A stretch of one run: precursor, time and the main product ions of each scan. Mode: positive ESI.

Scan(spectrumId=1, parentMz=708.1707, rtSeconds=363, ms2=[
    (302.057,8),
    (358.070,27),
    (362.029,8),
    (371.107,15),
    (373.100,22),
    (374.085,8),
    (374.106,9),
    (431.096,16),
    (432.088,8),
    (708.166,100)
])

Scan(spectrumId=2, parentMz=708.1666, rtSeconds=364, ms2=[
    (297.084,9),
    (355.073,10),
    (356.073,13),
    (357.066,13),
    (372.103,16),
    (373.101,29),
    (374.096,14),
    (431.085,9),
    (447.118,11),
    (708.166,100)
])

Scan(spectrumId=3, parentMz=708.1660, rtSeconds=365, ms2=[
    (142.952,22),
    (298.065,24),
    (301.057,22),
    (358.069,25),
    (365.137,31),
    (430.092,32),
    (443.103,22),
    (448.115,25),
    (525.020,22),
    (708.171,100)
])

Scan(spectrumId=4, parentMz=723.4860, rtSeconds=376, ms2=[
    (383.140,14),
    (495.268,31),
    (551.327,18),
    (552.333,24),
    (607.389,65),
    (608.396,33),
    (663.449,100),
    (664.453,68),
    (665.459,24),
    (685.442,39)
])

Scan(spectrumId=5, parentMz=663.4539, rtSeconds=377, ms2=[
    (383.136,6),
    (439.172,7),
    (439.203,11),
    (495.269,50),
    (496.268,8),
    (551.329,50),
    (552.326,18),
    (607.389,53),
    (608.395,20),
    (663.453,100)
])

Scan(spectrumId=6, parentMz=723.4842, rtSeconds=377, ms2=[
    (439.204,14),
    (495.265,22),
    (496.267,14),
    (551.330,48),
    (607.389,42),
    (608.400,26),
    (663.453,100),
    (664.460,67),
    (665.459,14),
    (685.435,36)
])

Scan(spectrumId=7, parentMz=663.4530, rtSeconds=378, ms2=[
    (327.075,5),
    (439.207,11),
    (440.212,4),
    (495.268,37),
    (496.271,10),
    (551.328,35),
    (552.332,14),
    (607.392,43),
    (608.397,26),
    (663.455,100)
])

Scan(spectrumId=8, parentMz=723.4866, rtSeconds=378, ms2=[
    (439.212,7),
    (495.267,17),
    (551.328,29),
    (552.336,15),
    (607.394,36),
    (608.397,21),
    (663.456,100),
    (664.456,45),
    (685.436,29),
    (686.446,7)
])

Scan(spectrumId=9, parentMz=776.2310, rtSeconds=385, ms2=[
    (223.061,28),
    (297.085,20),
    (299.061,24),
    (355.071,65),
    (356.075,22),
    (371.103,100),
    (372.102,24),
    (429.090,29),
    (445.121,47),
    (446.123,16)
])

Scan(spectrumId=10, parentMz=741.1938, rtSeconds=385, ms2=[
    (239.095,29),
    (299.062,100),
    (300.065,30),
    (341.019,14),
    (355.066,17),
    (359.030,30),
    (415.039,29),
    (429.093,34),
    (503.110,51),
    (504.114,19)
])

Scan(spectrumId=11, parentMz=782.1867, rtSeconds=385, ms2=[
    (223.065,39),
    (297.080,34),
    (355.069,100),
    (356.075,40),
    (357.067,87),
    (371.101,43),
    (372.098,46),
    (373.101,71),
    (447.119,53),
    (782.190,73)
])

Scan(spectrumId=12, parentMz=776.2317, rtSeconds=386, ms2=[
    (223.063,28),
    (297.082,17),
    (299.063,29),
    (355.072,48),
    (371.103,100),
    (372.101,37),
    (373.100,25),
    (429.087,17),
    (445.122,40),
    (446.118,19)
])

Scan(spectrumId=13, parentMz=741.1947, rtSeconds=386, ms2=[
    (149.044,24),
    (281.050,41),
    (299.061,100),
    (300.064,26),
    (355.069,30),
    (359.029,32),
    (360.029,21),
    (415.039,31),
    (429.089,37),
    (503.108,52)
])

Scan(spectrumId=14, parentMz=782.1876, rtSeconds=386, ms2=[
    (299.061,49),
    (356.073,59),
    (357.068,79),
    (371.097,53),
    (372.103,47),
    (373.100,100),
    (431.086,37),
    (446.123,34),
    (447.119,39),
    (782.190,62)
])

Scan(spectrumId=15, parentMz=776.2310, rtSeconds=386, ms2=[
    (223.063,24),
    (299.063,41),
    (355.070,57),
    (356.075,24),
    (359.025,25),
    (371.101,100),
    (372.102,46),
    (373.101,40),
    (445.121,55),
    (503.108,34)
])

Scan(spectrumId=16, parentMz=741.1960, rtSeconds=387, ms2=[
    (149.039,35),
    (239.096,25),
    (281.050,25),
    (299.063,100),
    (301.059,21),
    (359.025,23),
    (360.028,30),
    (415.045,33),
    (429.092,40),
    (503.106,34)
])

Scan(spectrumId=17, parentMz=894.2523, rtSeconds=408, ms2=[
    (223.065,24),
    (239.098,34),
    (299.064,42),
    (355.070,100),
    (356.075,51),
    (359.031,28),
    (371.102,65),
    (372.102,51),
    (429.092,45),
    (445.130,25)
])

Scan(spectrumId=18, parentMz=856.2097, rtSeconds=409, ms2=[
    (299.062,30),
    (355.073,100),
    (356.070,34),
    (357.067,41),
    (371.103,46),
    (372.104,85),
    (373.099,59),
    (374.105,31),
    (429.095,29),
    (856.203,41)
])

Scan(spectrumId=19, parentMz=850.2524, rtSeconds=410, ms2=[
    (285.008,35),
    (297.083,31),
    (299.065,34),
    (355.071,92),
    (371.104,100),
    (372.099,29),
    (373.101,24),
    (429.088,33),
    (445.121,55),
    (446.118,30)
])

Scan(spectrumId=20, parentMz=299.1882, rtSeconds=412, ms2=[
    (89.057,14),
    (133.080,11),
    (205.118,9),
    (235.897,9),
    (236.894,11),
    (239.152,12),
    (252.930,10),
    (278.907,11),
    (283.176,21),
    (299.185,100)
])

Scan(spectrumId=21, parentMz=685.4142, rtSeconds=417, ms2=[
    (148.046,8),
    (404.026,9),
    (513.275,24),
    (514.258,17),
    (533.485,8),
    (569.321,33),
    (570.327,20),
    (625.379,100),
    (626.384,42),
    (647.351,8)
])

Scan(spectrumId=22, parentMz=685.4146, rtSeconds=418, ms2=[
    (337.105,10),
    (345.066,12),
    (361.312,12),
    (458.185,18),
    (513.264,24),
    (514.299,12),
    (569.321,37),
    (570.328,18),
    (625.378,100),
    (626.380,34)
])

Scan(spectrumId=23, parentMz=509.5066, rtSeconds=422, ms2=[
    (178.001,10),
    (243.244,16),
    (254.249,14),
    (271.269,14),
    (272.276,17),
    (282.285,15),
    (283.285,9),
    (299.319,10),
    (305.239,15),
    (509.505,100)
])

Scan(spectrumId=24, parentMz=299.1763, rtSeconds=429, ms2=[
    (89.058,58),
    (99.093,33),
    (117.957,35),
    (133.083,100),
    (235.208,36),
    (239.152,59),
    (254.091,35),
    (274.916,36),
    (278.912,43),
    (283.179,87)
])

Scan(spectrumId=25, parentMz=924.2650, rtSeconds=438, ms2=[
    (299.061,23),
    (355.071,69),
    (357.067,26),
    (371.102,100),
    (372.105,41),
    (373.094,27),
    (429.089,37),
    (445.120,51),
    (446.123,22),
    (924.267,33)
])

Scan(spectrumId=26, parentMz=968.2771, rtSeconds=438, ms2=[
    (299.058,43),
    (355.071,100),
    (356.073,37),
    (359.029,27),
    (371.102,75),
    (372.096,29),
    (429.088,54),
    (430.091,37),
    (431.087,26),
    (445.123,39)
])

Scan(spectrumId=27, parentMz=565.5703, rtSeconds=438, ms2=[
    (281.290,31),
    (282.281,50),
    (283.282,13),
    (299.307,37),
    (309.323,20),
    (310.313,49),
    (311.314,14),
    (327.339,28),
    (328.341,8),
    (565.569,100)
])

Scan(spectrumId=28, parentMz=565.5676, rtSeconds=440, ms2=[
    (281.295,15),
    (282.279,57),
    (283.281,15),
    (299.307,12),
    (300.306,5),
    (309.329,19),
    (310.309,52),
    (311.316,10),
    (327.342,12),
    (565.567,100)
])

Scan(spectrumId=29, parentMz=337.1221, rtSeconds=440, ms2=[
    (149.060,97),
    (164.082,67),
    (184.979,85),
    (192.850,67),
    (217.162,76),
    (221.020,67),
    (222.086,88),
    (249.210,85),
    (298.147,70),
    (307.222,100)
])

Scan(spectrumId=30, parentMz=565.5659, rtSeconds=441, ms2=[
    (281.295,15),
    (282.281,47),
    (283.282,8),
    (299.305,9),
    (300.312,3),
    (309.324,8),
    (310.311,52),
    (311.313,14),
    (327.338,9),
    (565.568,100)
])

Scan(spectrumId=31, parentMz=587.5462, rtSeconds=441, ms2=[
    (245.079,4),
    (249.898,5),
    (323.300,6),
    (345.931,4),
    (437.190,5),
    (457.113,4),
    (471.017,4),
    (499.877,4),
    (584.434,5),
    (587.550,100)
])

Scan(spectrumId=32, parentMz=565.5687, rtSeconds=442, ms2=[
    (281.296,11),
    (282.282,43),
    (283.283,15),
    (299.308,15),
    (309.328,9),
    (310.312,57),
    (311.313,13),
    (327.339,9),
    (328.341,4),
    (565.568,100)
])

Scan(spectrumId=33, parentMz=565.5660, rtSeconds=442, ms2=[
    (281.300,9),
    (282.281,51),
    (283.284,13),
    (293.172,4),
    (299.305,16),
    (309.326,10),
    (310.313,52),
    (311.316,13),
    (327.339,11),
    (565.566,100)
])

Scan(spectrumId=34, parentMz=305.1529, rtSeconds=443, ms2=[
    (234.892,5),
    (236.905,6),
    (252.897,8),
    (254.899,8),
    (268.026,6),
    (280.906,11),
    (282.903,15),
    (286.038,10),
    (300.917,5),
    (305.156,100)
])

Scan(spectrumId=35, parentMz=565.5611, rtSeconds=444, ms2=[
    (209.120,8),
    (281.296,11),
    (282.281,55),
    (283.285,13),
    (293.174,8),
    (299.304,13),
    (310.310,45),
    (311.316,12),
    (327.339,17),
    (565.569,100)
])

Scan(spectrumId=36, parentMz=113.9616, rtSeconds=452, ms2=[
    (89.996,2),
    (90.945,56),
    (91.962,1),
    (99.004,1),
    (100.941,11),
    (101.007,2),
    (103.938,1),
    (108.008,2),
    (108.955,12),
    (113.962,100)
])

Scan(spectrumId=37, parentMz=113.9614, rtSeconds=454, ms2=[
    (88.952,1),
    (89.961,1),
    (90.945,60),
    (91.946,1),
    (100.940,15),
    (108.956,13),
    (113.961,100)
])

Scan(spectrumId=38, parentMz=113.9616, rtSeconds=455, ms2=[
    (90.944,57),
    (91.943,1),
    (100.941,15),
    (108.956,11),
    (113.961,100)
])

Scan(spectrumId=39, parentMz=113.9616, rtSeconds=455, ms2=[
    (74.935,1),
    (89.959,1),
    (90.945,55),
    (91.946,3),
    (100.941,11),
    (108.956,9),
    (113.961,100)
])

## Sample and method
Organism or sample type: Homo sapiens
Acquired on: maXis
This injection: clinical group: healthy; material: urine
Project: DrugMetabolism
Tags: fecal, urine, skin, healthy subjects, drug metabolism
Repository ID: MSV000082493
